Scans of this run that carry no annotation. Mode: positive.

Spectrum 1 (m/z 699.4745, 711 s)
699.473 999
403.278 260
401.259 177
175.131 124
321.237 106
117.091 105
696.960 88
505.328 81
341.220 80
499.360 80
620.419 78
322.245 73
339.214 73
321.206 69
630.882 65
408.095 62
405.293 61
441.247 60
519.796 60
147.019 59
340.186 58
352.889 58
354.221 58
413.267 58
183.059 56
217.145 56
276.130 56
367.712 56

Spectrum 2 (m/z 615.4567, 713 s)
615.453 999
613.441 518
319.220 255
371.248 186
269.165 171
334.164 171
321.245 124
596.423 119
337.229 118
335.221 114
337.193 103
495.418 101
335.180 100
597.440 100
315.165 98
599.461 89
598.450 86
319.197 85
326.208 85
355.217 85
463.296 85
373.998 82
177.114 79
612.418 79
272.064 78
393.211 78
190.129 77
509.291 77

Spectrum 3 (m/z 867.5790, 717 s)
867.583 999
279.238 196
117.086 135
865.550 135
486.360 123
851.531 123
327.312 118
863.747 118
563.374 117
321.281 114
620.726 111
272.127 108
255.176 106
191.102 103
324.205 103
357.269 103
472.249 103
863.581 103
189.006 102
387.374 102
175.125 100
381.408 100
489.377 100
283.179 99
508.294 99
482.389 97
568.316 97
221.146 96

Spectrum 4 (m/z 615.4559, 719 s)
615.455 999
613.443 632
269.161 460
337.211 221
371.259 193
339.221 183
376.199 172
373.234 170
321.220 167
275.178 147
279.238 144
519.619 144
335.163 142
334.171 134
597.461 128
305.203 126
155.143 123
445.312 123
348.124 121
327.186 116
424.249 116
173.003 115
333.195 115
119.084 113
403.237 113
140.095 111
449.298 111
289.253 110

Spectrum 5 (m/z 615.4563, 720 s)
615.452 999
613.440 699
269.162 237
339.222 233
337.228 232
321.240 230
146.054 163
608.405 131
371.257 130
357.234 127
315.155 125
319.189 125
176.133 122
597.451 122
321.205 121
319.223 114
65.966 112
137.106 112
199.030 112
203.107 108
547.861 106
77.055 105
412.238 102
133.099 100
361.217 100
174.063 99
199.011 99
405.265 98

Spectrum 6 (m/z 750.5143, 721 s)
750.505 999
357.276 402
157.117 190
462.269 130
233.176 122
403.278 113
201.163 109
621.371 104
748.477 103
339.273 102
747.515 96
275.206 93
282.041 92
445.261 91
371.255 88
484.301 88
248.205 87
748.462 87
230.120 86
177.120 83
149.131 82
254.131 79
523.837 79
563.328 79
288.204 78
363.280 78
447.123 78
704.152 78

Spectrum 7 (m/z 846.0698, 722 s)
846.065 999
261.217 114
157.132 94
487.358 81
668.724 81
567.173 79
565.358 78
563.367 73
204.146 71
566.614 71
337.066 70
620.884 69
465.364 68
484.182 67
494.944 67
108.087 65
133.082 65
225.076 63
139.112 62
347.189 61
597.343 61
844.517 61
117.095 60
263.182 59
495.270 59
810.524 59
117.060 58
375.114 58

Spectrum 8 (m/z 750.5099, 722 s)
750.504 999
357.279 218
747.509 145
748.515 142
201.095 106
339.219 95
358.276 93
495.307 88
619.360 86
207.143 85
235.144 85
132.054 84
250.127 83
274.225 82
321.202 82
631.357 80
718.446 80
117.089 79
216.173 78
130.045 77
302.206 77
403.286 77
515.968 77
157.119 76
705.383 76
234.147 75
118.093 73
199.116 73

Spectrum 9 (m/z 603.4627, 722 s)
339.216 999
321.209 654
337.202 424
319.194 292
320.196 268
600.717 258
357.230 256
325.205 235
340.223 199
341.233 185
505.328 181
603.456 179
323.226 173
582.009 152
356.228 148
123.120 146
146.044 144
275.145 142
326.147 142
343.166 142
167.063 140
338.211 140
600.369 140
140.025 138
389.264 138
161.098 136
189.129 136
382.205 136

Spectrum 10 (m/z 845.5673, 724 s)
845.563 999
811.536 264
133.087 183
843.545 183
115.081 181
843.078 154
138.109 137
224.139 135
159.131 131
532.472 128
843.986 128
584.138 124
334.345 121
563.353 119
184.070 117
230.135 117
616.489 115
166.088 114
186.125 112
405.209 112
426.243 112
695.580 112
836.515 112
842.550 112
635.705 110
842.508 110
301.210 108
271.237 106

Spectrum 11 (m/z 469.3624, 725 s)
469.361 999
186.069 321
403.284 212
323.226 191
359.258 186
159.091 184
187.071 170
337.099 149
159.124 147
97.978 144
188.072 144
450.353 144
130.982 137
223.140 137
311.103 137
328.155 137
191.033 135
453.170 135
197.052 133
243.214 133
173.092 130
229.056 130
238.055 130
400.225 128
156.103 123
189.164 123
202.002 123
408.364 123

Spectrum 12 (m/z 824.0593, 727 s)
824.058 999
115.079 99
821.591 81
822.498 76
822.535 71
133.093 70
149.063 70
179.092 69
459.351 69
517.824 67
160.105 64
328.217 64
375.208 64
557.334 64
137.115 62
572.451 62
785.156 62
180.099 61
524.288 61
93.072 60
159.137 60
215.135 60
137.134 59
378.174 59
108.084 58
728.510 58
99.082 57
191.124 57

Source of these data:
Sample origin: Homo sapiens
Instrument: maXis
Study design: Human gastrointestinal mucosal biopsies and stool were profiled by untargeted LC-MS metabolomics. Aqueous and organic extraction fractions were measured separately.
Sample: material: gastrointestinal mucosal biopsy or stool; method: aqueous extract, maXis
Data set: Human dataset
Keywords: Human, Gastrointestinal tract
Accession: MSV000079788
